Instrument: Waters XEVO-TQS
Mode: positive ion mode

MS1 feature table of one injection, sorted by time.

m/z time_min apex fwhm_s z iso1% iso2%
163.336 18.21 1.0e7 16 - - -
160.967 18.21 9.6e6 21 - - -
119.148 18.23 1.1e7 12 - - -
111.143 18.23 9.5e6 8 - - -
219.305 18.25 1.1e7 47 - - -
188.888 18.25 1.0e7 8 - - -
277.961 18.25 9.3e6 14 - - -
207.138 18.25 9.2e6 19 - - -
137.848 18.26 1.3e7 14 - - -
192.922 18.26 1.2e7 43 - - -
139.321 18.26 1.2e7 39 - - -
190.169 18.26 1.1e7 19 - - -
134.902 18.26 1.1e7 21 - - -
147.519 18.26 1.1e7 6 - - -
135.287 18.26 1.1e7 14 - - -
136.824 18.26 1.0e7 10 - - -
202.720 18.26 1.0e7 23 - - -
138.553 18.26 1.0e7 26 - - -
189.272 18.26 1.0e7 11 - - -
242.871 18.26 9.8e6 24 - - -
190.617 18.26 9.4e6 10 - - -
200.094 18.26 9.3e6 6 - - -
295.122 18.26 9.3e6 13 - - -
233.009 18.28 1.5e7 34 - - -
232.817 18.28 1.4e7 35 - - -
232.881 18.28 1.4e7 28 - - -
232.753 18.28 1.3e7 30 - - -
233.265 18.28 1.3e7 27 - - -
232.689 18.28 1.1e7 26 - - -
115.754 18.28 1.1e7 22 - - -
124.912 18.28 1.1e7 30 - - -
146.622 18.28 1.1e7 14 - - -
173.070 18.28 1.0e7 30 - - -
124.848 18.28 1.0e7 16 - - -
130.292 18.28 1.0e7 9 - - -
124.015 18.28 1.0e7 8 - - -
249.210 18.28 1.0e7 14 - - -
125.232 18.28 1.0e7 15 - - -
134.774 18.28 9.6e6 10 - - -
221.098 18.28 9.5e6 10 - - -
123.951 18.28 9.3e6 9 - - -
153.218 18.28 8.8e6 6 - - -
174.287 18.30 1.2e7 36 - - -
219.113 18.30 1.2e7 50 - - -
233.329 18.30 1.1e7 14 - - -
220.970 18.30 1.1e7 12 - - -
259.199 18.30 1.1e7 37 - - -
165.962 18.30 1.1e7 9 - - -
207.074 18.30 1.0e7 19 - - -
249.082 18.30 1.0e7 8 - - -
259.007 18.30 1.0e7 37 - - -
275.080 18.30 1.0e7 28 - - -
172.878 18.30 9.8e6 9 - - -
129.651 18.30 9.5e6 13 - - -
202.656 18.30 9.4e6 13 - - -
249.274 18.30 9.4e6 5 - - -
243.127 18.30 9.0e6 12 - - -
258.815 18.30 8.8e6 10 - - -
231.088 18.30 8.6e6 5 - - -
176.208 18.30 8.4e6 7 - - -
207.331 18.30 8.0e6 10 - - -
203.104 18.31 1.5e7 31 - - -
218.985 18.31 1.5e7 41 - - -
202.912 18.31 1.3e7 36 - - -
138.233 18.31 1.3e7 19 - - -
203.232 18.31 1.2e7 34 - - -
191.321 18.31 1.2e7 22 - - -
193.242 18.31 1.2e7 18 - - -
189.976 18.31 1.2e7 20 - - -
190.745 18.31 1.2e7 14 - - -
137.656 18.31 1.2e7 17 - - -
189.144 18.31 1.2e7 10 - - -
216.936 18.31 1.1e7 27 - - -
191.898 18.31 1.1e7 25 - - -
116.330 18.31 1.1e7 10 - - -
192.858 18.31 1.1e7 24 - - -
192.794 18.31 1.1e7 13 - - -
138.169 18.31 1.1e7 19 - - -
137.720 18.31 1.1e7 18 - - -
173.198 18.31 1.1e7 13 - - -
192.090 18.31 1.0e7 11 - - -
123.183 18.31 1.0e7 12 - - -
192.154 18.31 1.0e7 17 - - -
207.010 18.31 1.0e7 23 - - -
199.966 18.31 1.0e7 11 - - -
259.263 18.31 1.0e7 7 - - -
175.952 18.31 1.0e7 6 - - -
115.690 18.31 1.0e7 7 - - -
175.888 18.31 9.9e6 9 - - -
191.962 18.31 9.8e6 11 - - -
178.770 18.31 9.6e6 15 - - -
166.090 18.31 9.6e6 6 - - -
124.079 18.31 9.3e6 9 - - -
137.272 18.31 8.9e6 11 - - -
217.128 18.33 1.3e7 33 - - -
232.945 18.33 1.2e7 34 - - -
160.839 18.33 1.1e7 7 - - -
138.105 18.33 1.1e7 19 - - -
277.769 18.33 1.1e7 11 - - -
259.071 18.33 1.1e7 35 - - -
